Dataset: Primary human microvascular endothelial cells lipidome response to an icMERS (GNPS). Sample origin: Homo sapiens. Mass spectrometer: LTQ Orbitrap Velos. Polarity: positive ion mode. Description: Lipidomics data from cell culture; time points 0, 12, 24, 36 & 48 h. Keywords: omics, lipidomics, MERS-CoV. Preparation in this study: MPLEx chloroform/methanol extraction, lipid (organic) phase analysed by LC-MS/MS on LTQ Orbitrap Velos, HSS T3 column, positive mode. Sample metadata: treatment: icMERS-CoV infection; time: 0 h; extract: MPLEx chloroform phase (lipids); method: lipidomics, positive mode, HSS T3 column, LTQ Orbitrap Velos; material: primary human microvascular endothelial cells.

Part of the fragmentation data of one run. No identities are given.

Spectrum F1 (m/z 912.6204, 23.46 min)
227.215|3
309.285|40
538.114|6
852.659|3
895.029|10
895.713|100

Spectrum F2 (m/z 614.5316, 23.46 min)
140.143|12
363.272|1
427.303|2
460.411|4
475.398|5
484.361|1
501.413|3
502.410|8
542.490|1
581.461|1
596.486|12
599.513|1
614.534|100

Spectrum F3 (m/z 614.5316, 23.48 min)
140.130|4
460.438|9
475.400|27
476.406|3
501.499|9
502.440|100
503.430|11
596.509|49
597.468|11
599.556|4

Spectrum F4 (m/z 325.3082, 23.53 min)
95.085|60
97.101|44
99.080|15
107.085|16
109.101|92
111.116|39
121.101|21
123.116|75
135.080|24
135.117|30
137.132|39
149.132|26
151.148|41
163.148|21
165.163|23
177.164|14
307.298|18
325.307|100

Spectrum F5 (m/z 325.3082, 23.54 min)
95.111|4
109.086|6
123.128|9
125.137|3
137.093|6
151.157|12
165.165|12
177.203|4
191.180|7
193.155|4
205.252|4
265.296|4
267.174|4
269.197|4
279.178|4
289.265|31
307.290|100
308.380|4

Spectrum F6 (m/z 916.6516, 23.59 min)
309.282|55
335.293|3
353.309|6
441.284|6
856.706|3
898.981|11
899.704|100

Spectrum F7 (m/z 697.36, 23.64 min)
133.085|8
309.277|100
310.281|61

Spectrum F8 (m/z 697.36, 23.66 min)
309.302|28
310.299|21
323.354|6
610.482|5
637.388|9
679.543|50
680.562|100

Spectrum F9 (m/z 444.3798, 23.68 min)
123.097|8
163.126|5
179.175|5
191.217|5
236.143|9
257.288|10
317.259|8
318.322|33
381.417|13
387.309|5
388.271|21
389.390|32
398.486|7
399.410|11
409.342|11
426.358|64
427.425|100
435.513|32

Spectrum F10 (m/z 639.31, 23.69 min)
393.085|4
394.088|8
395.090|7
526.182|14
527.184|30
582.244|25
583.246|100
639.309|16

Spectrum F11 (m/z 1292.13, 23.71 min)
655.798|5
974.628|100
1258.173|14

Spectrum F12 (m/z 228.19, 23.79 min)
175.187|38
193.170|91
210.184|13
211.155|100

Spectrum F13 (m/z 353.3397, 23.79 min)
95.085|40
97.101|50
109.101|100
111.116|57
121.101|11
123.116|77
125.132|18
127.111|19
135.116|12
137.132|52
149.132|30
151.148|73
163.147|12
165.163|19
177.163|13
191.179|36
193.194|16
353.336|13

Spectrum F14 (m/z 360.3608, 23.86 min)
91.054|54
268.299|71
360.361|100

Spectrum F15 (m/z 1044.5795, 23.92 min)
90.979|4
106.880|4
171.137|79
199.132|21
200.069|5
227.200|100
283.262|21
289.130|5
309.277|46
460.128|4
784.052|4
829.585|4
836.739|5
943.259|5

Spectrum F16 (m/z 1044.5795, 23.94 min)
227.269|7
283.281|10
309.350|13
327.288|5
657.804|3
723.633|5
759.578|8
858.841|4
959.911|3
983.903|6
1000.387|5
1008.402|6
1009.576|18
1027.651|100

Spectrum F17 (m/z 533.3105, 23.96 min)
378.388|8
379.392|7
392.420|11
419.429|19
420.333|54
421.358|29
445.394|8
473.405|13
474.415|10
475.388|17
477.381|8
487.342|13
488.379|7
497.456|12
514.547|8
515.404|100
516.454|21
524.688|29

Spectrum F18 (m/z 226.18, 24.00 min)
163.133|3
173.144|43
191.142|34
208.182|100
209.160|57

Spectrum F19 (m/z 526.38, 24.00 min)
104.106|45
105.110|13
184.073|100
185.076|39
186.077|26
239.046|4
465.232|7
469.116|6
470.120|30
508.365|17
526.374|64

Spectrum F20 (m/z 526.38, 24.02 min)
184.058|13
185.071|6
186.046|5
470.124|12
506.385|3
508.397|100
509.487|5

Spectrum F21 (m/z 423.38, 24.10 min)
95.085|17
97.101|11
109.101|39
111.080|7
111.116|13
121.101|7
123.116|27
137.132|15
139.111|7
149.132|8
151.148|30
163.148|11
165.163|8
177.163|7
191.179|10
205.194|7
387.360|22
405.371|100

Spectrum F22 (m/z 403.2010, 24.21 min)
151.083|4
249.141|3
263.234|4
291.077|5
329.300|8
345.279|3
347.155|100
348.067|10
385.369|35
386.286|5

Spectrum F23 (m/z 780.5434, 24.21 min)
99.043|3
171.137|13
227.200|15
309.277|100

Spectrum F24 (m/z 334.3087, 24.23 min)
95.085|17
109.101|15
123.116|13
124.112|8
127.111|16
141.127|21
155.142|12
166.158|29
169.158|11
180.174|46
194.153|11
194.190|7
208.169|16
226.179|7
236.200|11
306.314|12
316.299|18
334.309|100

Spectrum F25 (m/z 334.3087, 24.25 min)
127.142|6
141.136|13
154.161|4
168.171|4
194.192|25
204.187|5
208.143|30
218.212|4
222.249|3
232.181|4
234.273|6
236.289|3
246.259|5
248.315|4
316.329|100

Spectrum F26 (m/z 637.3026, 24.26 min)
337.022|7
393.085|18
469.116|5
525.178|37
581.240|100
637.300|21

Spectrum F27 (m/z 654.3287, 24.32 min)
283.235|8
596.525|3
598.417|3
636.858|15
637.466|100

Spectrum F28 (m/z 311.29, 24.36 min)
83.074|5
95.087|9
97.101|12
109.150|12
111.103|8
137.114|7
149.177|15
151.172|12
163.158|6
165.142|10
167.183|6
179.152|8
191.179|20
205.260|5
255.215|6
275.247|53
279.245|4
293.285|100

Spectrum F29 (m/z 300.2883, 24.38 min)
149.093|3
150.114|3
240.165|3
244.241|6
265.270|6
282.312|100
283.242|18

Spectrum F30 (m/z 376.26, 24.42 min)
113.059|1
131.070|1
293.185|1
358.277|1
376.258|100

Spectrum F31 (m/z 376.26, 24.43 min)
83.117|16
113.135|41
131.054|100
137.150|5
139.079|3
157.148|3
207.201|3
254.240|5
292.335|6
293.299|13
302.325|13
331.362|11
340.393|5
341.372|10
357.417|16
358.411|78
359.245|22

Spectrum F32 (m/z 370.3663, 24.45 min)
106.127|3
309.305|5
310.339|7
314.258|5
324.330|10
325.325|4
335.305|4
342.343|7
352.356|100
353.272|41
355.168|3
370.368|36

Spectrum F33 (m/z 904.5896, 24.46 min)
115.074|9
133.086|13
184.073|37
193.064|6
224.239|6
227.201|12
241.097|5
264.921|6
283.261|9
286.989|12
297.278|100
300.238|5
311.296|7
559.877|6
577.445|6
598.315|5
645.683|5
728.842|6

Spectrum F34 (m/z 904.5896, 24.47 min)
283.250|6
287.096|12
297.306|46
566.381|5
630.407|7
644.617|5
645.771|7
651.220|6
817.790|10
836.528|5
844.640|6
860.955|5
865.317|5
868.830|10
869.751|13
875.331|11
886.698|38
887.718|100

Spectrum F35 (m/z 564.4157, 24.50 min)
282.262|10
283.291|6
309.278|19
480.380|83
481.375|15
508.356|39
509.332|8
546.554|18
547.432|100

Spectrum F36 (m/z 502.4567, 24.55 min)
140.135|8
251.189|4
363.326|48
389.438|9
390.314|100
390.995|4
484.340|4
485.340|6

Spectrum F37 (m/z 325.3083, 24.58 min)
95.085|38
97.101|26
99.080|11
109.101|50
111.080|9
111.116|21
121.101|16
123.116|48
135.080|13
135.116|12
137.132|21
149.132|16
151.148|17
163.148|15
165.163|15
289.289|12
307.298|13
325.307|100

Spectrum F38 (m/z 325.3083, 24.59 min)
97.119|4
111.114|4
123.144|9
137.152|10
151.128|4
163.202|4
181.235|4
191.222|4
193.170|4
205.213|5
249.266|4
267.265|7
280.260|4
289.260|23
298.302|8
307.317|100
308.310|6

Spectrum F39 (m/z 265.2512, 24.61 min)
95.085|13
97.064|5
97.101|13
107.085|4
109.101|12
111.080|7
111.116|8
121.101|9
123.116|8
125.096|5
135.116|12
139.111|5
149.132|8
153.127|4
163.148|6
177.163|4
247.241|19
265.251|100

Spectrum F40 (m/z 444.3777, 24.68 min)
188.180|8
209.234|7
252.006|9
256.089|8
318.283|18
371.227|11
381.305|16
384.270|6
386.246|9
387.434|12
388.298|32
389.377|18
399.120|28
409.403|12
426.325|100
427.338|86
435.708|9
444.372|93

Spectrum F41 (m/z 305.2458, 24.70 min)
95.085|3
109.101|5
135.080|27
147.080|5
149.096|11
151.075|30
161.096|5
163.111|3
165.091|24
175.111|43
177.127|4
179.106|4
189.127|4
203.143|7
217.158|4
231.174|3
287.236|4
305.246|100

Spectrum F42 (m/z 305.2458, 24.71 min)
83.095|14
123.114|4
135.059|30
139.139|7
149.071|21
151.073|25
163.179|10
165.078|28
175.094|100
177.127|20
179.177|7
191.111|4
203.105|14
217.122|10
221.114|5
231.226|8
287.242|73
305.242|25

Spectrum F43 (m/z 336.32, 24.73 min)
198.117|4
224.176|4
226.204|4
238.215|4
240.253|4
252.267|4
266.301|3
280.170|4
301.271|34
319.276|100

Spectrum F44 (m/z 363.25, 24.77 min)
99.070|39
123.061|9
149.038|21
181.142|6
195.213|7
207.230|7
209.208|6
219.168|6
237.225|7
247.198|99
251.194|31
265.243|15
279.251|9
293.319|8
305.355|14
307.279|18
327.313|10
345.335|100

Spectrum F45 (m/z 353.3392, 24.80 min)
95.085|37
97.101|49
109.101|100
111.116|53
121.101|9
123.116|74
125.132|17
127.111|21
135.116|11
137.132|49
149.132|31
151.148|64
163.147|9
165.163|19
177.163|14
179.179|8
191.179|36
193.194|12

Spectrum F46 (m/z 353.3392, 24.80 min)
95.098|40
109.106|77
111.121|30
123.117|79
125.144|25
137.154|46
151.152|100
165.172|50
177.178|13
179.133|30
191.157|45
193.190|86
233.266|30
275.238|17
293.214|16
309.311|23
317.343|89
335.314|97

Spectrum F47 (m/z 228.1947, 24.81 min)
95.085|56
97.101|21
109.101|52
111.080|8
119.085|11
123.116|8
133.101|18
135.117|6
137.096|11
147.116|10
149.132|8
151.111|7
151.148|15
175.147|100
193.158|63
210.185|64
211.169|31
228.195|54

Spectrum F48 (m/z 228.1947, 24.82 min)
175.172|38
193.174|90
210.239|16
211.160|100

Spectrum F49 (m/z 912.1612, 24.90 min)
283.091|6
340.012|12
538.168|100
556.169|25
651.617|15
652.604|6
895.101|7

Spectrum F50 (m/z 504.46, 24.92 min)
140.112|6
141.137|5
363.366|14
364.331|43
365.305|22
390.364|36
391.323|100
392.310|54
443.273|13
459.260|21
461.247|11
486.324|10
487.307|5

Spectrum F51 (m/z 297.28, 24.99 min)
97.094|3
109.116|4
123.080|4
125.167|3
135.144|4
139.146|5
153.160|4
157.190|3
181.186|5
185.153|7
213.178|11
223.214|4
227.263|12
241.211|14
251.276|5
261.236|27
265.274|18
279.262|100

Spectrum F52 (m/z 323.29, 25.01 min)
109.112|6
137.156|7
179.173|9
183.069|11
193.193|8
197.203|11
207.168|7
211.138|9
225.140|10
239.200|13
247.313|7
249.240|9
253.182|8
265.294|7
267.286|10
277.290|27
287.258|17
305.276|100

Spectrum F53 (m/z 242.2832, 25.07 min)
56.947|63
101.122|19
111.017|6
126.120|5
135.167|5
140.101|5
144.105|13
151.153|6
164.070|6
165.199|8
167.114|5
189.174|13
196.165|16
201.125|6
207.194|51
224.242|82
225.161|100
227.156|7

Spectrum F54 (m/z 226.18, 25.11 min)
173.158|39
191.143|32
208.184|100
209.122|59

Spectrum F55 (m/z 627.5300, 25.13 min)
242.244|41
269.309|7
339.312|12
341.329|100
395.307|3
515.501|6
609.444|11
610.310|56

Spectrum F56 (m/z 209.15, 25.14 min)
95.106|7
111.110|3
125.121|5
133.170|4
149.028|36
153.168|3
166.154|4
167.102|20
173.161|50
191.110|100
192.149|5

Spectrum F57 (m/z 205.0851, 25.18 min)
121.110|7
135.129|34
147.057|4
149.074|100
159.136|5
161.109|4
187.227|13

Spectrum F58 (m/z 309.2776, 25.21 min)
109.108|7
111.109|5
123.096|7
137.116|8
151.130|7
165.151|16
179.153|9
183.146|11
193.157|5
197.160|8
207.188|12
211.250|8
225.184|9
239.139|6
253.207|6
263.255|13
273.265|14
291.242|100

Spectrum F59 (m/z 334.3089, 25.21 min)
95.085|38
109.101|31
123.116|21
124.112|16
127.111|17
138.127|15
141.127|18
155.143|17
166.158|53
169.158|15
180.174|67
204.174|10
208.168|10
236.200|11
306.314|25
316.299|12
317.282|12
334.309|100

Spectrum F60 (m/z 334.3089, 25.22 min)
81.048|4
95.086|4
123.055|5
127.103|7
141.141|11
168.177|4
180.235|12
194.152|24
204.186|6
208.137|31
218.196|6
222.204|5
232.219|5
234.275|4
246.211|5
306.330|5
316.287|100
317.248|8
